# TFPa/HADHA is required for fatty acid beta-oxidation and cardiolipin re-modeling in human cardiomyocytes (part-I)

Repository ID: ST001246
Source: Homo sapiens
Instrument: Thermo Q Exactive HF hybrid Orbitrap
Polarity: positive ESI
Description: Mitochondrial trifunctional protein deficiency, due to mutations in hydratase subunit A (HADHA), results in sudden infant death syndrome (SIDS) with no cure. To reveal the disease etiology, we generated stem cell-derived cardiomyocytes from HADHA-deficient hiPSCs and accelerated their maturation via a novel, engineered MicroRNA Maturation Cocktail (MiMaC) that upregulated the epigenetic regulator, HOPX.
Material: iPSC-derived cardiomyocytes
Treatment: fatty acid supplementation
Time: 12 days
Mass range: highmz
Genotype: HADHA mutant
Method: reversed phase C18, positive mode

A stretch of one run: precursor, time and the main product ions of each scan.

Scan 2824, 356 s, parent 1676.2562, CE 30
184.0734 (999);
838.6301 (140);
86.0964 (127);
839.6345 (123);
125.0000 (67);
185.0775 (56);
304.2001 (27);
711.8574 (15);
98.9842 (13)

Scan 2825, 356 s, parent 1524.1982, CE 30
184.0733 (999);
86.0964 (107);
762.5999 (104);
763.6035 (100);
185.0767 (66);
124.9998 (57);
198.0889 (14);
104.1070 (13);
98.9841 (11);
71.0730 (11)

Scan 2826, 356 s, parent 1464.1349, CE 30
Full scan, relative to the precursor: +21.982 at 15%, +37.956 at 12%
184.0732 (999);
762.6009 (201);
86.0965 (68);
124.9996 (37);
304.1944 (12)

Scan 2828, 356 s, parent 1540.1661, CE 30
184.0733 (999);
762.5997 (134);
788.6165 (77);
86.0964 (72);
124.9997 (40);
838.6301 (23);
304.1985 (12);
629.5490 (11)

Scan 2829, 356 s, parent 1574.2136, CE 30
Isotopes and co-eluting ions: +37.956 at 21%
184.0733 (999);
812.6167 (104);
762.5982 (100);
1574.2091 (95);
86.0964 (94);
124.9997 (50);
655.5612 (15);
304.1961 (14)

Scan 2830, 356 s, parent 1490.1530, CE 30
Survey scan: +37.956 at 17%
184.0733 (999);
763.6019 (135);
762.6000 (132);
86.0964 (79);
185.0767 (68);
124.9997 (39);
304.2107 (30)

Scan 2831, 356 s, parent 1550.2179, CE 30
184.0733 (999);
86.0964 (112);
762.5992 (97);
788.6144 (93);
1550.2100 (77);
124.9998 (55);
104.1069 (16);
198.0887 (12);
98.9844 (11);
656.5667 (11)

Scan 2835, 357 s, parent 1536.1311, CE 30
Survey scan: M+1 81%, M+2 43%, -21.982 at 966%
784.5815 (999);
146.9817 (616);
601.5171 (326);
184.0734 (271);
725.5073 (241);
579.5344 (187);
86.0964 (164);
304.2071 (75);
87.1723 (26);
95.0855 (24);
71.0729 (21);
712.7841 (19);
185.0780 (19);
601.4160 (16)

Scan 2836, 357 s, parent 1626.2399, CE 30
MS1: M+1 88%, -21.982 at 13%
184.0733 (999);
86.0964 (98);
1626.2521 (56);
864.6512 (55);
124.9998 (55);
762.5993 (54);
838.6342 (49);
788.6149 (39);
198.0891 (21);
104.1072 (19);
304.2040 (17)

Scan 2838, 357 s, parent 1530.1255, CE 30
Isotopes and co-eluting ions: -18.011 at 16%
361.2735 (999);
392.2915 (837);
184.0733 (712);
387.2890 (666);
415.3209 (391);
362.2783 (376);
95.0855 (330);
81.0698 (316);
91.0543 (292);
388.2943 (287);
93.0700 (252);
364.2601 (224);
294.3151 (206);
393.2956 (206)

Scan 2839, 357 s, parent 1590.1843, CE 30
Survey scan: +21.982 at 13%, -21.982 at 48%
184.0733 (999);
839.6310 (123);
86.0965 (107);
838.6349 (96);
124.9996 (59);
185.0762 (54);
304.1946 (32);
304.2348 (20);
712.0784 (14);
1248.1146 (11)

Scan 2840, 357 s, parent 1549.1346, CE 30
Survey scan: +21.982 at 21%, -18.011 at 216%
184.0733 (999);
655.5643 (388);
656.5690 (337);
86.0963 (176);
361.2742 (125);
81.0698 (89);
185.0766 (89);
95.0856 (75);
146.9819 (73);
392.2947 (70);
304.2256 (59);
93.0698 (58);
125.0000 (58);
785.5827 (52)

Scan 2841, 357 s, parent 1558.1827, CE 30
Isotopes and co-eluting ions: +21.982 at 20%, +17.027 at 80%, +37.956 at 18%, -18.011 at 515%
184.0733 (999);
763.6041 (140);
762.6018 (126);
86.0966 (74);
185.0765 (55);
146.9821 (44);
125.0000 (42);
784.5789 (40);
304.2137 (33);
785.5792 (30);
788.6106 (23)

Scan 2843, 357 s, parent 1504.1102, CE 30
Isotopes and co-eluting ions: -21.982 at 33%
361.2735 (999);
392.2921 (545);
611.5403 (207);
294.3160 (117);
752.5564 (100);
81.0698 (98);
203.1794 (96);
95.0852 (95);
93.0700 (88);
119.0855 (83);
91.0542 (79);
105.0697 (73);
304.2173 (72);
121.1009 (72)

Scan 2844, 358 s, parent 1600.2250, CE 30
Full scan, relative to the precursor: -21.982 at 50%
184.0733 (999);
86.0964 (106);
185.0769 (64);
838.6292 (55);
124.9999 (53);
762.6016 (49);
839.6344 (44);
763.6009 (41);
304.2032 (23);
198.0885 (15)

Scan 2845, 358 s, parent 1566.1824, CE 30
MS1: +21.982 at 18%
184.0733 (999);
788.6166 (122);
86.0964 (91);
762.5989 (51);
124.9996 (43);
146.9814 (27);
304.2282 (23);
838.6331 (15);
304.1880 (12);
784.5872 (11)

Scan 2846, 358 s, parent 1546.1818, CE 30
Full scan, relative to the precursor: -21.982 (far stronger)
784.5820 (999);
146.9818 (694);
184.0730 (457);
86.0964 (292);
601.5157 (262);
725.5104 (233);
1546.1838 (221);
579.5312 (144);
304.2077 (119);
85.1013 (41);
198.0869 (37);
784.4271 (36);
185.0771 (34);
818.5685 (32)

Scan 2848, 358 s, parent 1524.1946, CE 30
184.0733 (999);
762.6002 (248);
1524.1915 (101);
86.0964 (85);
124.9998 (45);
198.0885 (16);
104.1069 (13);
776.6144 (13);
655.5665 (12)

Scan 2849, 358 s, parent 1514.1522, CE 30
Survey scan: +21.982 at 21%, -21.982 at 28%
184.0734 (999);
762.6005 (223);
86.0964 (81);
125.0000 (41);
146.9818 (22);
785.5852 (12);
784.5811 (11)

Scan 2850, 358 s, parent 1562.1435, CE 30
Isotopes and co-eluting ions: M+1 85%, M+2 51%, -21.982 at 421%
810.5967 (999);
184.0734 (852);
146.9817 (804);
784.5823 (582);
86.0965 (455);
627.5342 (268);
751.5245 (224);
304.1987 (130);
601.5147 (127);
725.5006 (112);
605.5464 (69);
579.5342 (58);
95.0852 (53);
185.0761 (51)

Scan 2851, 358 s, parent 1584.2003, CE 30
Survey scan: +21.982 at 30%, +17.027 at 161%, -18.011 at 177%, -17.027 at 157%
184.0733 (999);
789.6196 (120);
86.0965 (117);
788.6161 (109);
146.9817 (59);
185.0773 (52);
124.9994 (51);
833.6436 (30);
810.5961 (28);
304.2144 (27);
784.5769 (22)

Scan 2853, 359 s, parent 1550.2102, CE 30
184.0733 (999);
788.6163 (128);
762.6002 (127);
1550.2068 (108);
86.0964 (94);
124.9998 (47);
198.0891 (16);
104.1070 (13)

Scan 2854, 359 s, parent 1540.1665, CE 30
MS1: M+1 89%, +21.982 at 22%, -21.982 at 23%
184.0733 (999);
788.6173 (117);
86.0964 (94);
762.6033 (56);
124.9998 (42);
146.9819 (21);
811.5972 (13)

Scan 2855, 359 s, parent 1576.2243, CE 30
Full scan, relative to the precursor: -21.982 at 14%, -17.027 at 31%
184.0733 (999);
86.0964 (96);
788.6158 (95);
789.6194 (93);
185.0769 (63);
124.9998 (49);
198.0892 (17);
104.1071 (14);
71.0730 (10);
98.9841 (10)

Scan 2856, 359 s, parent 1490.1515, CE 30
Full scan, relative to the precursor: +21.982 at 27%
184.0733 (999);
762.6001 (302);
788.6191 (58);
86.0966 (54);
124.9996 (29);
304.2119 (22)

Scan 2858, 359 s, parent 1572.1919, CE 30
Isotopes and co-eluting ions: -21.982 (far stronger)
146.9817 (999);
810.5975 (831);
784.5815 (820);
86.0964 (440);
184.0735 (426);
627.5305 (361);
601.5164 (287);
725.5117 (262);
751.5250 (258);
1572.1934 (251);
579.5363 (171);
605.5469 (138);
198.0891 (89);
304.2177 (81)

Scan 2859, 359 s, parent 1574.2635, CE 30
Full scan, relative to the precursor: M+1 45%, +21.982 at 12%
184.0733 (999);
86.0964 (146);
146.9818 (103);
124.9997 (59);
185.0766 (55);
811.6126 (36);
762.6002 (33);
763.6061 (30);
785.5733 (28);
810.5918 (28);
784.5776 (23);
104.1069 (22);
812.6246 (22);
786.5908 (22)

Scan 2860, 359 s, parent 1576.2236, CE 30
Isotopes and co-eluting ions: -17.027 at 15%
184.0732 (999);
788.6158 (179);
86.0964 (105);
1576.2246 (76);
124.9998 (57);
198.0886 (14);
104.1069 (14);
71.0730 (12);
98.9841 (11)

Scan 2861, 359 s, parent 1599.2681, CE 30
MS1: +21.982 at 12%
184.0733 (999);
86.0964 (142);
124.9998 (69);
146.9817 (62);
185.0769 (48);
811.5968 (36);
788.6189 (33);
789.6138 (25);
104.1072 (23);
810.5959 (23);
812.6337 (22);
71.0728 (18);
628.5359 (17);
627.5283 (14)

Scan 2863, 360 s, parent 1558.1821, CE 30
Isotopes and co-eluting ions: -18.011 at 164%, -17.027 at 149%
184.0733 (999);
762.6002 (145);
86.0964 (106);
124.9998 (43);
796.6228 (34);
1558.1855 (22);
304.2023 (18);
788.6138 (16);
146.9823 (13)

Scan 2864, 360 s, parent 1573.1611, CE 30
184.0733 (999);
146.9817 (209);
86.0964 (182);
784.5834 (102);
810.5984 (96);
785.5814 (86);
811.6116 (79);
124.9998 (65);
762.5954 (57);
627.5311 (40);
628.5369 (37);
601.5157 (34);
751.5229 (30);
725.5075 (30)

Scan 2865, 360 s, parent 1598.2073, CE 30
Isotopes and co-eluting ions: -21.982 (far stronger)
810.5980 (999);
146.9817 (810);
627.5325 (454);
86.0964 (370);
751.5245 (260);
184.0734 (213);
605.5532 (207);
1598.2129 (165);
198.0894 (68);
71.0732 (65);
95.0855 (62);
109.1010 (50);
81.0698 (44);
90.0622 (44)

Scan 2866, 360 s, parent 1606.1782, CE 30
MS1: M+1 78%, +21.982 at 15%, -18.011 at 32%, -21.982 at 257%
810.5979 (999);
184.0733 (679);
146.9817 (625);
627.5311 (429);
86.0965 (319);
751.5203 (303);
605.5466 (196);
304.2181 (99);
788.6193 (50);
710.2383 (37);
811.5957 (36);
95.0855 (33);
81.0699 (31);
71.0730 (30)

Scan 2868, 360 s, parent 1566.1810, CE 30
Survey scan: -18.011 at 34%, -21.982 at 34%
184.0734 (999);
788.6173 (162);
86.0964 (99);
304.2130 (72);
146.9821 (70);
811.6036 (20);
712.0141 (19);
762.6006 (18);
124.9997 (17);
185.0758 (17);
810.6009 (16);
416.9748 (13);
138.4872 (13);
155.6846 (13)

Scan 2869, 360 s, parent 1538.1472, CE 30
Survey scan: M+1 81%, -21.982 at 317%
810.5973 (999);
146.9818 (537);
184.0736 (268);
751.5271 (267);
627.5285 (241);
86.0963 (221);
605.5493 (154);
304.1943 (126);
784.5823 (39);
90.0627 (37);
712.5718 (35);
109.1008 (33);
1180.9839 (30);
329.4093 (29)

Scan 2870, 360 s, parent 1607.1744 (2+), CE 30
184.0733 (999);
810.5965 (679);
811.6000 (539);
146.9817 (431);
86.0964 (217);
627.5305 (202);
628.5350 (118);
751.5195 (110);
752.5211 (101);
304.1976 (96);
605.5500 (85);
789.6113 (83);
788.6191 (75);
833.6599 (31)

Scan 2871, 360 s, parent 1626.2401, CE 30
184.0733 (999);
86.0964 (145);
838.6360 (103);
788.6155 (97);
146.9819 (66);
1626.2412 (62);
124.9996 (47);
810.5945 (37);
304.1953 (18);
198.0896 (16);
104.1067 (15);
71.0728 (13);
627.5298 (12);
1034.0333 (12)

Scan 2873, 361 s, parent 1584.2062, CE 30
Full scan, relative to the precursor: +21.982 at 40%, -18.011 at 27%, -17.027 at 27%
184.0733 (999);
86.0965 (105);
788.6173 (67);
789.6190 (66);
185.0770 (62);
124.9998 (57);
146.9819 (27);
796.6281 (22);
810.5958 (18);
797.6255 (16);
104.1070 (13);
304.2120 (12);
627.5305 (11)

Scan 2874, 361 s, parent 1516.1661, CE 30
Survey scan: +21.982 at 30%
184.0733 (999);
788.6160 (235);
86.0964 (93);
124.9997 (39);
304.2085 (38)

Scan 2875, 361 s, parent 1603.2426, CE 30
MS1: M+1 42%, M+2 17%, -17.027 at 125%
184.0733 (999);
86.0964 (133);
185.0766 (73);
1603.2371 (71);
124.9998 (63);
789.6252 (50);
815.6331 (46);
788.6132 (46);
814.6324 (39);
146.9823 (36);
810.5973 (24);
104.1068 (18);
304.2066 (17);
811.5980 (16)

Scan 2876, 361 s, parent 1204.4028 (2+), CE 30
810.5980 (999);
146.9817 (898);
627.5320 (414);
811.6018 (398);
751.5241 (352);
86.0965 (291);
605.5497 (198);
752.5262 (133);
628.5355 (127);
1598.1962 (90);
184.0736 (82);
1599.1855 (75);
606.5577 (66);
71.0729 (52)

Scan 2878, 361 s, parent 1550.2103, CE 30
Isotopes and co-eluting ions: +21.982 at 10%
184.0733 (999);
788.6159 (118);
762.6003 (107);
86.0964 (102);
1550.2103 (88);
124.9998 (50);
198.0889 (17);
104.1071 (13);
71.0730 (11);
98.9841 (10)

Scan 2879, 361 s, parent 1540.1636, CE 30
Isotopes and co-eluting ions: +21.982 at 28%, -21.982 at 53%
184.0733 (999);
788.6157 (227);
86.0964 (99);
146.9820 (43);
811.6025 (41);
124.9999 (38);
304.2214 (29);
810.5936 (25);
812.6099 (10)

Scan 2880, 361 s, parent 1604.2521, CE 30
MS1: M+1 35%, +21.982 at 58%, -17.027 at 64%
184.0733 (999);
86.0965 (130);
185.0768 (106);
1604.2355 (82);
124.9998 (53);
815.6329 (52);
789.6164 (50);
788.6138 (37);
816.6375 (28);
790.6196 (27);
146.9820 (27);
198.0887 (24);
814.6316 (24);
810.6074 (24)

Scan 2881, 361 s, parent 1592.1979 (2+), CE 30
184.0733 (999);
655.5686 (292);
788.6146 (259);
86.0963 (156);
810.5926 (99);
146.9816 (98);
304.1937 (63);
304.2306 (36);
627.5280 (31);
796.5958 (28);
124.9999 (24);
751.5304 (23);
2446.0979 (20);
1694.5149 (20)

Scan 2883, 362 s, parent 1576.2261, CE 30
184.0733 (999);
788.6158 (178);
86.0964 (102);
1576.2235 (71);
124.9999 (56);
198.0888 (16);
104.1070 (13);
71.0730 (11);
802.6292 (11)

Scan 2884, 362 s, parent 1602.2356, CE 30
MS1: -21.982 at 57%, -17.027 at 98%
184.0733 (999);
86.0964 (124);
814.6308 (95);
788.6157 (95);
1602.2397 (71);
124.9998 (59);
185.0765 (18);
146.9816 (17);
104.1070 (17);
198.0888 (16);
71.0730 (13);
98.9841 (13)

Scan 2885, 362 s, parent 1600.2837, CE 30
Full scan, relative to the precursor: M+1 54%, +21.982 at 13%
184.0733 (999);
86.0964 (166);
146.9817 (133);
811.5970 (75);
124.9998 (63);
810.5987 (55);
185.0766 (54);
627.5306 (46);
628.5341 (42);
812.6025 (41);
788.6160 (35);
752.5265 (29);
789.6173 (28);
198.0893 (23)

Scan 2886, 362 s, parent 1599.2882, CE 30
184.0733 (999);
146.9817 (218);
86.0964 (199);
810.5978 (187);
811.5952 (167);
627.5317 (81);
788.6159 (79);
628.5338 (58);
124.9998 (57);
751.5237 (55);
752.5285 (49);
198.0888 (35);
605.5489 (33);
606.5526 (30)

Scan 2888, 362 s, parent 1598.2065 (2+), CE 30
810.5978 (999);
146.9818 (483);
1598.2065 (458);
627.5316 (404);
751.5241 (340);
86.0964 (204);
605.5502 (141);
184.0732 (122);
198.0893 (52);
802.6336 (41);
90.0625 (40);
304.2234 (31);
71.0732 (30);
811.6028 (29)

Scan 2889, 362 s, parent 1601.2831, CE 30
184.0733 (999);
86.0964 (164);
185.0767 (108);
124.9998 (74);
146.9816 (65);
811.5931 (49);
789.6177 (35);
810.5914 (32);
812.6181 (31);
104.1067 (25);
198.0889 (24);
186.0779 (21);
304.2267 (20);
71.0730 (19)

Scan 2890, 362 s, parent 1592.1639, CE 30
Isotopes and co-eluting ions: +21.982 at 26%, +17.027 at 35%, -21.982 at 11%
655.5657 (999);
184.0733 (242);
95.0856 (67);
796.5867 (42);
81.0700 (42);
788.6196 (37);
91.0543 (36);
72.8374 (33);
71.0855 (32);
119.0854 (32);
105.0698 (31);
86.0962 (31);
79.0542 (29);
109.1013 (28)

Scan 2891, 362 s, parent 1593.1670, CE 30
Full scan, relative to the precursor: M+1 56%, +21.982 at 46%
655.5656 (999);
656.5691 (899);
184.0734 (376);
81.0698 (96);
95.0856 (93);
91.0544 (77);
71.0855 (61);
85.1014 (61);
109.1013 (56);
119.0856 (53);
93.0700 (53);
79.0544 (50);
86.0965 (49);
105.0704 (47)

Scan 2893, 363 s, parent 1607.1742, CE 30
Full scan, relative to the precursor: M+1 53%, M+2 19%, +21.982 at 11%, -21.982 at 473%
810.5986 (999);
184.0734 (984);
811.6000 (957);
146.9817 (758);
86.0965 (335);
627.5313 (325);
751.5252 (275);
628.5352 (241);
752.5263 (218);
605.5503 (116);
788.6154 (86);
606.5547 (84);
304.1980 (55);
125.0002 (52)

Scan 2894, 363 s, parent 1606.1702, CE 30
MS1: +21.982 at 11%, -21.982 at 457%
810.5978 (999);
184.0733 (456);
146.9817 (403);
627.5316 (260);
751.5252 (252);
86.0964 (203);
605.5496 (114);
185.0771 (57);
90.0623 (35);
124.9997 (32);
788.6207 (30);
304.2143 (29);
95.0855 (27);
186.0781 (25)

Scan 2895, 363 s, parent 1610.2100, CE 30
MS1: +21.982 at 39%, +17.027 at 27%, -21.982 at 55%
184.0733 (999);
814.6329 (126);
86.0964 (101);
124.9996 (50);
788.6200 (33);
146.9815 (20);
304.1929 (15);
822.6387 (15);
840.5518 (13)

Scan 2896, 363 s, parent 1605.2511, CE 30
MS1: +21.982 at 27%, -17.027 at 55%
184.0733 (999);
185.0768 (157);
86.0965 (123);
1605.2418 (93);
816.6402 (55);
124.9997 (53);
186.0779 (53);
815.6359 (52);
789.6207 (47);
790.6219 (43);
788.6089 (22);
817.6319 (19);
814.6226 (19);
104.1068 (17)

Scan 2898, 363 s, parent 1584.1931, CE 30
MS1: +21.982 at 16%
184.0733 (999);
788.6160 (180);
86.0964 (85);
124.9998 (42)

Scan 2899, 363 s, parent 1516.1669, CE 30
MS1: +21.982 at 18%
184.0733 (999);
788.6152 (277);
86.0965 (63);
304.2175 (48);
125.0001 (43);
712.1386 (14);
433.2554 (11);
82.0240 (11);
92.6915 (10);
1312.3364 (10)

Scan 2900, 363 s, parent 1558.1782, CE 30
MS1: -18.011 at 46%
184.0733 (999);
788.6165 (165);
86.0965 (75);
762.5984 (46);
125.0000 (34);
304.2097 (28)

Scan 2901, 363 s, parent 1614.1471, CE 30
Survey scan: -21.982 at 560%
819.5688 (999);
818.5669 (936);
164.0083 (744);
184.0734 (673);
120.9662 (622);
655.5655 (602);
677.5477 (598);
678.5496 (506);
656.5693 (435);
775.5217 (203);
776.5294 (185);
95.0856 (110);
91.0543 (96);
304.2007 (91)

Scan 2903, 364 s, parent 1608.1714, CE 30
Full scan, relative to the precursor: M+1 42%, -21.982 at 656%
184.0734 (999);
146.9818 (592);
811.6001 (559);
810.5992 (383);
86.0964 (315);
812.6068 (315);
628.5353 (202);
752.5278 (174);
627.5324 (133);
751.5195 (88);
185.0765 (78);
304.1985 (70);
753.5266 (66);
606.5523 (60)

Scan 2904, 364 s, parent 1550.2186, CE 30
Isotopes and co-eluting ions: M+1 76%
184.0733 (999);
86.0965 (100);
789.6183 (86);
655.5656 (82);
656.5714 (79);
185.0766 (75);
762.6018 (66);
763.6025 (65);
788.6169 (65);
124.9997 (61);
304.2013 (53);
613.5530 (14);
657.5670 (14);
365.3010 (13)

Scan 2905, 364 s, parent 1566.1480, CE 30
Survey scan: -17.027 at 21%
655.5656 (999);
629.5500 (656);
341.3046 (192);
184.0734 (176);
95.0856 (101);
81.0699 (91);
71.0857 (79);
93.0700 (73);
796.5861 (60);
91.0543 (57);
109.1012 (55);
85.1015 (50);
79.0543 (42);
304.2166 (40)

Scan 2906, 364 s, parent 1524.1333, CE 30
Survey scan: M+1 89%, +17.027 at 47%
655.5657 (999);
365.3037 (132);
184.0728 (131);
304.2046 (88);
337.2726 (78);
339.2898 (71);
81.0701 (62);
364.2604 (62);
95.0857 (37);
629.5506 (37);
392.2930 (31);
109.1012 (27);
97.1011 (26);
119.0852 (25)

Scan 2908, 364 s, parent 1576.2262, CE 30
184.0733 (999);
788.6162 (224);
86.0964 (96);
1576.2211 (85);
124.9998 (46);
198.0884 (18);
104.1069 (14);
98.9842 (11)

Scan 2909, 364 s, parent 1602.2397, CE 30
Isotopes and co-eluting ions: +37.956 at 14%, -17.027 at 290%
184.0733 (999);
788.6164 (103);
814.6315 (101);
86.0964 (97);
1602.2407 (82);
124.9998 (49);
104.1070 (17);
198.0888 (15);
98.9842 (12);
71.0729 (11)

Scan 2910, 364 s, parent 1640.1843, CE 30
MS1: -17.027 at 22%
655.5646 (999);
656.5691 (782);
184.0728 (158);
304.2291 (98);
304.1882 (81);
659.5929 (68);
81.0696 (65);
712.8435 (50);
95.0857 (47);
797.5863 (40);
91.0543 (39);
1311.8534 (38);
795.0266 (37);
105.0692 (35)

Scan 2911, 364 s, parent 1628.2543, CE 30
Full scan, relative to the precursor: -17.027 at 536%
184.0733 (999);
814.6310 (158);
86.0964 (143);
1628.2456 (73);
124.9998 (66);
146.9819 (45);
810.5945 (42);
304.1953 (18);
751.5292 (15);
627.5286 (15);
185.0768 (14);
304.2309 (14);
98.9842 (12);
71.0730 (11)

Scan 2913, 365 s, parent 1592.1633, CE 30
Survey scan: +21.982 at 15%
655.5657 (999);
656.5690 (903);
95.0855 (85);
81.0699 (80);
91.0543 (66);
105.0699 (50);
119.0854 (49);
71.0857 (49);
109.1012 (47);
796.5898 (42);
85.1012 (40);
97.1012 (36);
797.5883 (34);
83.0856 (33)

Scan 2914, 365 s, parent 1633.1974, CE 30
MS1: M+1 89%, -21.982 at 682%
836.6144 (999);
837.6171 (923);
184.0732 (870);
146.9814 (804);
86.0964 (401);
304.2179 (373);
653.5441 (356);
778.5392 (293);
777.5378 (256);
654.5510 (228);
712.7086 (102);
1541.8561 (75);
631.5572 (75);
632.5676 (73)

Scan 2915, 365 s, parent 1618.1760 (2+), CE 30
681.5820 (999);
184.0732 (929);
655.5659 (808);
822.6213 (347);
820.5787 (172);
304.1965 (165);
796.5778 (139);
821.5929 (138);
95.0852 (126);
81.0698 (80);
164.0083 (65);
712.4783 (60);
105.0700 (55);
91.0541 (51)

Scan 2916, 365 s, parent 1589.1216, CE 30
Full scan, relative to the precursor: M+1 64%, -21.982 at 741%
184.0732 (999);
120.9661 (732);
819.5704 (723);
164.0084 (695);
818.5634 (655);
792.5441 (575);
793.5519 (575);
652.5363 (459);
678.5507 (404);
651.5266 (384);
677.5460 (341);
656.5640 (276);
629.5498 (243);
655.5630 (215)

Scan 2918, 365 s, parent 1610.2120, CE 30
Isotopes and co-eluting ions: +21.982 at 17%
184.0733 (999);
815.6373 (96);
814.6368 (87);
86.0964 (84);
185.0768 (61);
124.9997 (39);
841.5485 (17);
840.5503 (15)

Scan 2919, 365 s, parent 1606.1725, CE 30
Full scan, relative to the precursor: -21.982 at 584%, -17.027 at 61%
810.5978 (999);
146.9817 (357);
184.0733 (228);
627.5321 (218);
751.5255 (209);
86.0964 (141);
605.5544 (77);
304.2121 (63);
836.6120 (55);
90.0624 (32);
95.0857 (23);
655.5565 (23);
810.7749 (20);
90.0683 (20)

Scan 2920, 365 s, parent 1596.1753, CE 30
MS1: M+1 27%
184.0736 (999);
657.5723 (795);
656.5695 (717);
658.5765 (424);
655.5636 (304);
304.2209 (143);
659.5781 (77);
86.0965 (65);
799.6226 (65);
105.0705 (65);
71.0858 (59);
91.0543 (59);
185.0782 (58);
81.0699 (56)

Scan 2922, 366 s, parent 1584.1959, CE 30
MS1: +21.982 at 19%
184.0733 (999);
789.6193 (130);
788.6159 (129);
86.0964 (72);
185.0765 (67);
124.9998 (44)

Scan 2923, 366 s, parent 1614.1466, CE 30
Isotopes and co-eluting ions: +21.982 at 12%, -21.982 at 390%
818.5664 (999);
819.5699 (921);
164.0082 (660);
677.5475 (505);
120.9660 (476);
678.5504 (409);
655.5643 (298);
656.5685 (262);
775.5271 (150);
776.5270 (133);
184.0736 (130);
304.2159 (70);
95.0857 (60);
81.0700 (57)

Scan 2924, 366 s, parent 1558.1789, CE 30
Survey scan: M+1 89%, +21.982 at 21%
184.0734 (999);
788.6179 (160);
86.0965 (78);
762.6041 (72);
304.2099 (58);
124.9999 (31);
712.4061 (16)

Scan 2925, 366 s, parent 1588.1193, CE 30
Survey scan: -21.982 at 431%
184.0732 (999);
818.5650 (780);
164.0082 (516);
792.5505 (478);
677.5488 (438);
120.9660 (402);
651.5345 (351);
655.5639 (181);
304.2096 (160);
185.0771 (157);
629.5469 (153);
86.0966 (131);
775.5223 (128);
749.5025 (115)

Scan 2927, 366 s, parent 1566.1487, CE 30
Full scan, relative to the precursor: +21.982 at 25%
655.5657 (999);
656.5688 (936);
629.5493 (607);
630.5532 (550);
341.3047 (267);
95.0854 (151);
81.0699 (120);
71.0856 (95);
109.1013 (92);
184.0729 (85);
93.0700 (81);
85.1012 (77);
79.0543 (76);
91.0540 (75)

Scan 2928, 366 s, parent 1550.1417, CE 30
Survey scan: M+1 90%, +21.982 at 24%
655.5645 (999);
184.0736 (661);
391.3209 (282);
365.3051 (150);
81.0699 (118);
95.0854 (106);
304.1921 (80);
304.2314 (56);
71.0854 (53);
86.0964 (45);
656.5741 (44);
97.1011 (44);
121.1011 (42);
657.5589 (42)

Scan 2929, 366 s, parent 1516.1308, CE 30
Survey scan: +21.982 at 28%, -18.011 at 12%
655.5651 (999);
579.5339 (648);
184.0737 (143);
95.0854 (122);
71.0855 (89);
81.0697 (82);
83.0854 (60);
85.1010 (58);
109.1008 (56);
97.1011 (48);
304.2273 (45);
93.0699 (30);
304.1873 (29);
123.1168 (29)

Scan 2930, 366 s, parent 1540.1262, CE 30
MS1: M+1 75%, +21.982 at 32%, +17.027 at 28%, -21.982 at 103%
629.5491 (999);
341.3056 (334);
304.2198 (270);
184.0739 (264);
164.0084 (263);
820.5726 (212);
819.5657 (212);
120.9665 (183);
818.5615 (96);
655.5688 (91);
95.0855 (83);
83.0866 (68);
91.0541 (60);
467.2115 (60)

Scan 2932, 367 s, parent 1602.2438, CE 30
184.0733 (999);
86.0966 (112);
304.1953 (62);
814.6247 (53);
125.0003 (31);
185.0760 (30);
146.9813 (24);
815.6338 (23);
788.6023 (22);
120.9661 (20);
112.9998 (18);
438.4439 (17);
123.0919 (17);
167.2510 (16)

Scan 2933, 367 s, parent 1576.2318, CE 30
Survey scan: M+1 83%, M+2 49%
184.0734 (999);
788.6128 (127);
1576.2119 (65);
86.0964 (63);
304.1925 (41);
304.2308 (38);
711.9818 (32);
124.9991 (27);
818.5629 (22);
198.0882 (20);
762.5968 (19);
745.9477 (17);
415.9646 (17);
285.7307 (16)

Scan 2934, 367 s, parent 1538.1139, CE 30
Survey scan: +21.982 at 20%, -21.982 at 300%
818.5663 (999);
120.9663 (502);
164.0083 (491);
742.5401 (421);
677.5458 (399);
579.5336 (230);
775.5161 (158);
304.2029 (156);
601.5174 (80);
655.5640 (65);
710.1972 (47);
492.2375 (45);
1271.5431 (41);
85.2763 (41)

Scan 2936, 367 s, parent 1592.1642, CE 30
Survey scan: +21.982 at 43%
655.5659 (999);
656.5687 (915);
184.0741 (88);
81.0700 (85);
95.0856 (84);
91.0542 (68);
304.2233 (54);
71.0855 (47);
119.0856 (45);
109.1007 (43);
85.1011 (41);
79.0540 (41);
105.0696 (39);
83.0854 (36)

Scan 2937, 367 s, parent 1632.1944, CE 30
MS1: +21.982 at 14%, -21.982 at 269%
836.6138 (999);
146.9818 (639);
653.5499 (387);
777.5356 (295);
184.0732 (278);
304.2065 (266);
86.0964 (251);
840.5481 (113);
631.5644 (69);
814.5262 (67);
1184.0334 (60);
619.4709 (58);
380.1240 (57);
939.3130 (55)

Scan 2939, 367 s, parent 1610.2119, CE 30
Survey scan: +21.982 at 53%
184.0734 (999);
814.6594 (134);
86.0965 (109);
840.5533 (99);
304.2089 (83);
124.9999 (26);
167.9800 (22);
146.9813 (22);
712.9800 (18);
202.8827 (15);
432.6718 (15);
788.6185 (14);
153.5293 (14);
1098.2825 (13)

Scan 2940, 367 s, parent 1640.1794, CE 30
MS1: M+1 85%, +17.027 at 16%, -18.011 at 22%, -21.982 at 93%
655.5642 (999);
656.5704 (843);
184.0745 (620);
304.2274 (587);
1365.6526 (225);
845.6086 (198);
203.2800 (194);
120.9655 (191);
455.7131 (182);
345.5577 (174);
879.0695 (171);
146.9827 (159);
156.4400 (159);
128.3767 (159)
